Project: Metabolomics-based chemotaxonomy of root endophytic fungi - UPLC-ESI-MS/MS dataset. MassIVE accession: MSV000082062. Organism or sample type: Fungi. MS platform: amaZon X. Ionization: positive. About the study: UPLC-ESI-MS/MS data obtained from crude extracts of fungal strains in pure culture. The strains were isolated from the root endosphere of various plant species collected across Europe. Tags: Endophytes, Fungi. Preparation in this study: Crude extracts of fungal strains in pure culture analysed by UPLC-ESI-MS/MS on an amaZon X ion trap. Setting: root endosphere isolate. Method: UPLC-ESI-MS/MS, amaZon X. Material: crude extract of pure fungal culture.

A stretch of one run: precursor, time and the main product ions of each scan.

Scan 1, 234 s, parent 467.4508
{"msms": {"456.428": 0.201, "449.192": 0.883, "448.126": 0.144, "430.944": 0.205, "430.093": 0.223, "423.191": 1.000, "421.053": 0.183, "407.194": 0.156, "405.190": 0.354, "386.857": 0.137, "379.237": 0.205, "379.052": 0.149, "369.108": 0.199, "335.157": 0.183, "334.087": 0.172, "332.060": 0.151, "323.053": 0.260, "213.062": 0.151}}

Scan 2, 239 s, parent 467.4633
{"msms": {"449.273": 0.310, "449.142": 0.610, "448.204": 0.359, "447.898": 0.419, "431.249": 0.352, "423.235": 1.000, "420.093": 0.320, "415.046": 0.294, "405.203": 0.359, "399.803": 0.581, "373.367": 0.648, "360.211": 0.327, "334.951": 0.448, "333.292": 0.338, "330.053": 0.298, "316.961": 0.618, "242.072": 0.339, "173.067": 0.350}}

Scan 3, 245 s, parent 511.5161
{"msms": {"499.373": 0.122, "496.960": 0.138, "494.295": 0.113, "493.173": 0.103, "480.126": 0.100, "476.305": 0.141, "474.973": 0.097, "469.337": 0.118, "468.094": 0.215, "467.227": 1.000, "450.272": 0.205, "423.226": 0.128, "405.201": 0.108, "377.084": 0.107, "310.116": 0.095, "303.365": 0.100, "287.007": 0.113, "270.991": 0.113}}

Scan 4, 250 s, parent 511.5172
{"msms": {"494.170": 1.000, "493.760": 0.250, "493.366": 0.334, "492.125": 0.398, "490.116": 0.366, "475.116": 0.339, "468.089": 0.496, "467.188": 0.575, "465.367": 0.262, "464.370": 0.399, "461.992": 0.220, "449.254": 0.218, "449.120": 0.593, "435.268": 0.260, "421.897": 0.363, "367.930": 0.390, "317.128": 0.642, "300.985": 0.352}}

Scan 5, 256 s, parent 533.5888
{"msms": {"515.265": 0.428, "489.220": 0.558, "471.237": 0.230, "470.084": 0.207, "445.264": 1.000, "339.117": 0.343, "322.941": 0.282, "295.138": 0.188, "283.167": 0.365, "265.124": 0.261, "252.057": 0.188, "239.142": 0.759, "221.083": 0.355, "215.146": 0.339, "207.123": 0.381, "195.090": 0.232, "189.056": 0.475, "177.064": 0.234}}

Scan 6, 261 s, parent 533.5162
{"msms": {"515.197": 1.000, "489.237": 0.581, "489.030": 0.564, "449.940": 0.428, "445.176": 0.650, "401.169": 0.386, "383.172": 0.292, "339.088": 0.651, "322.996": 0.416, "309.108": 0.330, "307.028": 0.298, "283.102": 0.322, "239.140": 0.396, "221.019": 0.408, "215.123": 0.515, "189.028": 0.334, "177.016": 0.329, "171.022": 0.375}}

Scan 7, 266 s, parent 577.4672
{"msms": {"559.250": 0.452, "533.208": 0.958, "515.151": 0.239, "489.196": 1.000, "471.255": 0.329, "445.181": 0.271, "427.130": 0.370, "383.190": 0.307, "339.102": 0.475, "327.127": 0.435, "295.132": 0.357, "283.112": 0.929, "239.060": 0.467, "221.056": 0.530, "215.088": 0.366, "188.975": 0.233, "177.050": 0.794, "170.989": 0.220}}

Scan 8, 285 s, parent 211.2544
{"msms": {"193.014": 0.528, "191.147": 0.193, "175.106": 0.844, "166.958": 0.136, "161.016": 0.363, "158.991": 0.236, "154.957": 0.066, "153.010": 0.247, "151.010": 0.189, "144.906": 0.126, "141.041": 0.770, "136.053": 0.221, "125.025": 0.157, "123.026": 1.000, "119.054": 0.231, "111.022": 0.218, "109.075": 0.141, "105.145": 0.431}}

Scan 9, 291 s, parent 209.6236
{"msms": {"193.954": 0.049, "192.959": 0.247, "191.235": 0.220, "191.060": 1.000, "181.126": 0.249, "177.119": 0.708, "167.084": 0.184, "164.975": 0.480, "162.999": 0.297, "159.022": 0.163, "153.053": 0.269, "133.146": 0.332, "123.009": 0.596, "115.051": 0.094, "104.991": 0.162}}

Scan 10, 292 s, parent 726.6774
{"msms": {"710.366": 0.263, "709.302": 1.000, "599.363": 0.060, "598.511": 0.118, "598.115": 0.074, "597.888": 0.181, "519.078": 0.193, "518.069": 0.527, "517.183": 0.046, "500.114": 0.065, "499.068": 0.063, "486.996": 0.054, "476.066": 0.130, "475.106": 0.120, "474.667": 0.040, "473.986": 0.091, "457.990": 0.037, "388.029": 0.060}}

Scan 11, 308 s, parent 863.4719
{"msms": {"846.619": 0.354, "845.046": 0.865, "844.497": 0.372, "843.966": 0.430, "818.843": 0.521, "817.123": 0.497, "799.975": 0.482, "798.935": 0.327, "776.303": 0.435, "718.408": 0.399, "595.127": 0.824, "594.868": 0.293, "594.170": 1.000, "593.119": 0.502, "592.089": 0.318, "591.589": 0.311, "570.397": 0.393, "549.039": 0.406}}

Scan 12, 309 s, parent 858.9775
{"msms": {"841.365": 0.055, "813.672": 0.121, "813.248": 0.103, "812.868": 0.161, "812.381": 0.081, "812.088": 0.046, "811.810": 0.091, "811.346": 0.063, "810.828": 0.049, "810.565": 0.051, "590.001": 0.033, "547.077": 0.125, "546.633": 0.034, "546.096": 1.000, "545.126": 0.057, "544.113": 0.104, "528.079": 0.065, "503.130": 0.096}}
